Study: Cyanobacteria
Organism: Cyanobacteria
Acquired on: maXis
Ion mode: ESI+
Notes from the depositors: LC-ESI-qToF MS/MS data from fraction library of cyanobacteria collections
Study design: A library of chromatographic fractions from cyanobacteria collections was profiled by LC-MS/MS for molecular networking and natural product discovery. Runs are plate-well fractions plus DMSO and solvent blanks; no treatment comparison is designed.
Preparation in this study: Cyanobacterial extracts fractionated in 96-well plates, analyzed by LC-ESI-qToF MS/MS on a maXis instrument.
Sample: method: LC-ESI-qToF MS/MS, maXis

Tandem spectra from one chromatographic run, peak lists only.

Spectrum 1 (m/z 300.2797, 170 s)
#mz | relative abundance
140.1424 | 93
171.1233 | 23
205.0623 | 26
210.1584 | 25
211.1463 | 22
214.9374 | 22
218.9006 | 25
219.1004 | 24
223.9890 | 21
226.9597 | 21
241.1106 | 21
257.2509 | 20
263.2393 | 20
263.7311 | 45
264.0861 | 23
264.2251 | 37
273.0195 | 26
280.2308 | 22
281.0295 | 22
283.1790 | 23
297.1429 | 22
300.2763 | 999

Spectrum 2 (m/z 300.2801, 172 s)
#mz | relative abundance
103.0373 | 196
140.1402 | 999
143.0308 | 191
145.1020 | 182
162.9742 | 485
212.9459 | 205
215.0715 | 191
217.0697 | 257
222.1160 | 271
235.1632 | 261
236.1541 | 196
240.9880 | 210
246.9399 | 191
257.2508 | 289
259.1795 | 177
263.7291 | 303
264.2274 | 224
275.2558 | 187
289.9170 | 201
294.0185 | 224
298.0731 | 299
298.1281 | 238

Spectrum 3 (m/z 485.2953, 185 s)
#mz | relative abundance
162.9514 | 437
175.1142 | 384
183.0294 | 384
183.1129 | 401
213.1669 | 419
223.1586 | 473
243.9746 | 321
337.2440 | 384
351.0846 | 366
368.6631 | 366
371.1820 | 330
395.2462 | 401
405.4409 | 392
412.2839 | 776
413.2670 | 999
430.8673 | 348
432.2980 | 330
466.3181 | 553
468.3180 | 455
469.8224 | 357
470.2824 | 482
483.3614 | 384

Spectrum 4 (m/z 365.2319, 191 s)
#mz | relative abundance
199.0731 | 93
202.8993 | 76
211.9764 | 68
221.2156 | 64
224.8926 | 106
236.1301 | 81
247.1468 | 61
255.0407 | 82
255.1329 | 65
263.1653 | 59
271.8962 | 68
286.0132 | 78
287.1318 | 81
315.0786 | 61
316.9042 | 65
342.0480 | 67
351.8014 | 68
362.2372 | 64
363.1507 | 65
363.1785 | 107
363.2205 | 152
365.2269 | 999

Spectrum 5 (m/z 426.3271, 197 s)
#mz | relative abundance
130.0859 | 999
158.0048 | 397
177.1270 | 431
209.1527 | 454
216.8824 | 397
231.9888 | 465
255.0883 | 420
265.1125 | 431
282.1050 | 409
285.9356 | 454
288.9185 | 613
309.1291 | 500
322.9990 | 454
325.0663 | 397
334.1358 | 511
339.2817 | 409
349.1983 | 545
359.8658 | 465
366.0807 | 420
424.2008 | 545

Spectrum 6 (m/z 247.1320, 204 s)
#mz | relative abundance
101.0008 | 934
124.9352 | 532
158.9265 | 545
162.9699 | 999
166.9594 | 493
180.0979 | 454
180.2075 | 532
184.0026 | 454
188.9874 | 584
190.1740 | 519
215.9275 | 454
216.0884 | 571
227.0074 | 454
245.0419 | 636
245.1111 | 713

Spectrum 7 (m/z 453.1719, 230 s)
#mz | relative abundance
264.1866 | 739
271.1354 | 999
296.8242 | 699
310.8639 | 799
330.8624 | 919
343.0427 | 799
355.2106 | 879
356.1302 | 759
374.1295 | 979
377.0340 | 779
388.2544 | 899
393.1642 | 739
451.1988 | 819

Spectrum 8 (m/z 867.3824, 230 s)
#mz | relative abundance
268.9669 | 38
280.8363 | 33
328.2383 | 46
369.2448 | 37
430.9010 | 34
437.1809 | 36
451.2355 | 34
451.3159 | 35
452.4201 | 34
453.1659 | 999
453.2503 | 44
454.1708 | 485
455.1634 | 141
456.1730 | 44
601.2595 | 39
679.9237 | 44
709.4355 | 34
715.5291 | 51
737.7890 | 33
737.9674 | 43
769.2022 | 34
800.8647 | 34

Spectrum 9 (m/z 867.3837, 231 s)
#mz | relative abundance
453.1665 | 999
454.1691 | 262
455.1650 | 136
789.8516 | 32

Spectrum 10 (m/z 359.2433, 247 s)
#mz | relative abundance
105.0698 | 46
133.0714 | 64
147.1161 | 72
148.8837 | 55
165.0239 | 51
165.0495 | 50
223.9745 | 54
249.1380 | 50
265.9854 | 52
279.1982 | 52
281.9149 | 59
298.9165 | 92
317.0321 | 47
317.2661 | 54
318.1246 | 52
322.0808 | 50
324.1918 | 55
357.2029 | 268
357.2635 | 64
357.3937 | 59
359.2396 | 999

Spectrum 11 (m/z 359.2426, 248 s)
#mz | relative abundance
126.9548 | 38
133.0645 | 50
171.1183 | 76
232.0678 | 38
237.1344 | 34
252.9093 | 37
259.1245 | 31
279.0980 | 65
279.1944 | 34
280.1984 | 39
312.0794 | 39
325.0737 | 37
336.4066 | 38
339.0804 | 33
341.2315 | 34
357.2032 | 260
359.2395 | 999

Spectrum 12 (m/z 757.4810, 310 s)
#mz | relative abundance
158.9619 | 64
253.0610 | 67
292.1502 | 77
343.2378 | 67
375.2183 | 155
434.7681 | 70
527.7812 | 76
545.1882 | 69
579.8185 | 65
590.8504 | 67
605.3777 | 258
605.7866 | 89
618.2290 | 74
621.7675 | 77
623.7344 | 72
626.2820 | 76
633.7507 | 76
662.0897 | 86
664.7247 | 81
670.3453 | 67
690.2116 | 74
757.4701 | 999

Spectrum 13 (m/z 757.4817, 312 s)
#mz | relative abundance
179.0101 | 212
292.1457 | 241
347.1886 | 212
375.2211 | 999
377.2386 | 230
387.2195 | 247
393.2337 | 276
394.2144 | 224
405.2368 | 230
536.7585 | 258
552.7711 | 287
586.2683 | 212
606.3766 | 258
606.4141 | 258
627.2989 | 281
657.7236 | 258
659.2354 | 333
661.4091 | 310
677.8023 | 224
681.4604 | 276
691.9229 | 224
719.1002 | 281

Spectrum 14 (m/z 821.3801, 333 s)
#mz | relative abundance
227.9534 | 201
243.9310 | 186
361.2105 | 819
370.0520 | 176
372.1569 | 191
379.2100 | 186
379.7284 | 211
394.9933 | 176
413.2210 | 206
591.3632 | 176
591.7654 | 206
636.7308 | 201
679.2384 | 211
685.4565 | 206
705.6973 | 186
713.6665 | 266
716.7484 | 256
733.2921 | 191
741.8542 | 226
766.3726 | 181
769.7815 | 176
821.3715 | 999

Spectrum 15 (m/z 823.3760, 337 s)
#mz | relative abundance
152.1137 | 31
339.2265 | 29
347.1983 | 44
361.2111 | 129
362.2153 | 37
370.0594 | 42
372.0662 | 36
373.0595 | 31
379.2086 | 79
379.2164 | 44
400.8572 | 31
591.3780 | 128
592.3809 | 34
613.7435 | 41
646.3844 | 36
735.7297 | 35
746.8277 | 31
757.3404 | 31
763.4160 | 36
778.8195 | 29
821.3636 | 875
823.3641 | 999

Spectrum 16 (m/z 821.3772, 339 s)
#mz | relative abundance
180.0981 | 159
226.9506 | 135
272.9865 | 135
283.1320 | 206
361.2061 | 854
362.2176 | 145
370.0595 | 365
372.0603 | 206
373.0685 | 166
379.2227 | 159
591.3703 | 992
592.3722 | 999
593.3844 | 170
599.9854 | 166
613.0828 | 191
644.7306 | 159
648.3920 | 248
649.4240 | 170
663.3139 | 142
668.8462 | 142
725.8777 | 174
742.3252 | 135

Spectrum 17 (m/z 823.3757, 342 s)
#mz | relative abundance
283.1614 | 37
311.6819 | 31
361.2084 | 96
362.2093 | 31
372.0520 | 29
379.2157 | 43
492.3037 | 60
572.3854 | 25
591.3697 | 114
592.3780 | 38
647.3809 | 31
648.4030 | 26
819.1435 | 30
821.3633 | 799
823.3647 | 999

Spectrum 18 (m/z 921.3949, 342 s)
#mz | relative abundance
452.9957 | 745
462.9712 | 571
670.1343 | 888
672.6509 | 666
692.7659 | 650
789.9965 | 999
794.8541 | 936
917.5915 | 571

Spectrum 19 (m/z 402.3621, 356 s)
#mz | relative abundance
136.9765 | 96
206.1582 | 100
220.9046 | 85
267.0603 | 89
272.9438 | 135
280.9059 | 111
283.2597 | 999
284.2651 | 207
285.2641 | 133
300.8873 | 96
301.1498 | 87
318.0493 | 98
323.2313 | 87
325.1485 | 89
333.0703 | 91

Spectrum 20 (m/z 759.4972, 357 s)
#mz | relative abundance
135.0014 | 383
195.0969 | 433
226.9537 | 375
234.1096 | 325
294.1613 | 832
351.1818 | 325
375.2240 | 907
376.2274 | 325
377.2231 | 641
407.2629 | 541
424.8979 | 333
534.7775 | 508
602.4797 | 300
605.3914 | 999
606.3895 | 849
650.2228 | 508
656.2185 | 308
659.9611 | 400
661.0507 | 316
694.7581 | 316
703.2723 | 375
756.8972 | 391

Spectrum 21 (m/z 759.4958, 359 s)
#mz | relative abundance
164.1351 | 38
280.1728 | 48
375.2258 | 121
375.3815 | 44
376.2278 | 72
408.1228 | 40
494.7662 | 41
553.0380 | 41
605.1404 | 48
605.3843 | 72
606.3845 | 59
607.0269 | 46
607.3801 | 41
627.4235 | 39
648.2154 | 44
657.2898 | 43
667.7304 | 52
680.8215 | 44
689.2763 | 56
695.8761 | 49
722.0174 | 40
759.4861 | 999

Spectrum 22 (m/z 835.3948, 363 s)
#mz | relative abundance
131.9983 | 599
158.9698 | 700
273.1452 | 685
288.9185 | 614
347.1807 | 557
352.0447 | 671
375.2224 | 985
376.2348 | 899
453.8550 | 599
506.3089 | 671
668.7247 | 742
684.0569 | 614
690.4539 | 785
694.2665 | 728
711.4205 | 999
716.4035 | 571
747.7547 | 557
770.9984 | 571
783.8677 | 771
786.9132 | 599
811.2803 | 614
828.7089 | 614

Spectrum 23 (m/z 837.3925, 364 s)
#mz | relative abundance
172.9875 | 44
226.9531 | 68
265.9656 | 44
370.0608 | 81
371.0559 | 35
375.2265 | 133
414.8249 | 41
420.8666 | 41
475.1617 | 39
529.7818 | 53
605.3909 | 100
606.3920 | 60
618.9078 | 38
737.3132 | 35
738.7732 | 35
747.2529 | 36
749.1094 | 35
755.2887 | 43
774.8762 | 38
783.8498 | 42
835.3854 | 999
837.3806 | 915

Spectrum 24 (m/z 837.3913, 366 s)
#mz | relative abundance
375.2249 | 144
376.2323 | 26
605.3858 | 64
606.3889 | 60
662.4146 | 30
835.3815 | 778
837.3804 | 999

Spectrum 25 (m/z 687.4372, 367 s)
#mz | relative abundance
181.8332 | 70
194.1135 | 57
206.1493 | 64
212.1250 | 109
228.1593 | 111
250.1389 | 93
271.8861 | 59
297.2165 | 87
298.2143 | 60
365.2371 | 60
456.2930 | 72
456.3398 | 70
478.2859 | 66
496.8222 | 63
574.3477 | 300
575.3452 | 143
577.8504 | 57
587.3936 | 79
640.2106 | 57
684.9039 | 63
685.4406 | 84
687.4293 | 999

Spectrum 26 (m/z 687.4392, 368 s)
#mz | relative abundance
166.1198 | 27
184.1325 | 29
224.1648 | 33
226.9543 | 24
230.9289 | 27
234.1066 | 55
252.1154 | 28
297.2176 | 58
347.1884 | 46
363.2219 | 26
456.3027 | 26
457.3032 | 25
477.2828 | 47
486.8687 | 29
490.2566 | 34
559.3464 | 25
574.3452 | 411
575.3448 | 148
576.3503 | 50
587.3774 | 35
612.3934 | 34
687.4293 | 999

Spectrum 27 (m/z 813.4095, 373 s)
#mz | relative abundance
194.1162 | 88
196.1300 | 60
212.1275 | 112
226.9421 | 94
228.1576 | 213
228.1834 | 68
297.2165 | 129
302.0748 | 76
325.2113 | 196
371.2614 | 91
438.2985 | 144
443.1499 | 185
444.1494 | 57
445.1504 | 173
484.3395 | 999
485.3373 | 227
486.3441 | 106
657.0764 | 56
722.8421 | 58
758.7667 | 62
769.3586 | 94
810.5826 | 55

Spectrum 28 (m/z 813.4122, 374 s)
#mz | relative abundance
185.1497 | 82
212.1243 | 159
256.1707 | 87
257.1852 | 74
298.2355 | 82
302.0674 | 100
325.2126 | 225
362.8932 | 85
438.2964 | 155
443.1534 | 182
445.1490 | 289
446.1570 | 94
484.3371 | 999
484.4019 | 144
485.3436 | 387
486.3450 | 96
557.2333 | 79
673.2406 | 71
685.7754 | 114
727.0114 | 73
740.7281 | 74
754.2012 | 115

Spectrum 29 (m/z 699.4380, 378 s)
#mz | relative abundance
159.9628 | 39
193.1343 | 33
238.1037 | 55
239.1037 | 32
276.1625 | 32
277.1556 | 29
300.8851 | 31
333.1770 | 37
334.2060 | 54
372.2349 | 30
419.1838 | 40
430.9144 | 46
489.3031 | 41
544.3586 | 37
564.8741 | 29
586.3449 | 424
587.3486 | 231
587.4439 | 33
588.3364 | 53
650.6801 | 30
674.6782 | 32
699.4296 | 999

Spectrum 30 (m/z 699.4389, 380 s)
#mz | relative abundance
195.0388 | 19
226.9481 | 27
238.1050 | 15
276.1505 | 30
286.1211 | 15
333.1864 | 34
419.1803 | 39
464.8152 | 17
477.2774 | 16
489.2921 | 41
490.2988 | 38
546.1888 | 17
581.7766 | 22
586.3440 | 345
587.3488 | 111
588.3490 | 75
591.5096 | 16
600.3756 | 15
605.4056 | 17
635.4014 | 15
644.2015 | 15
699.4313 | 999
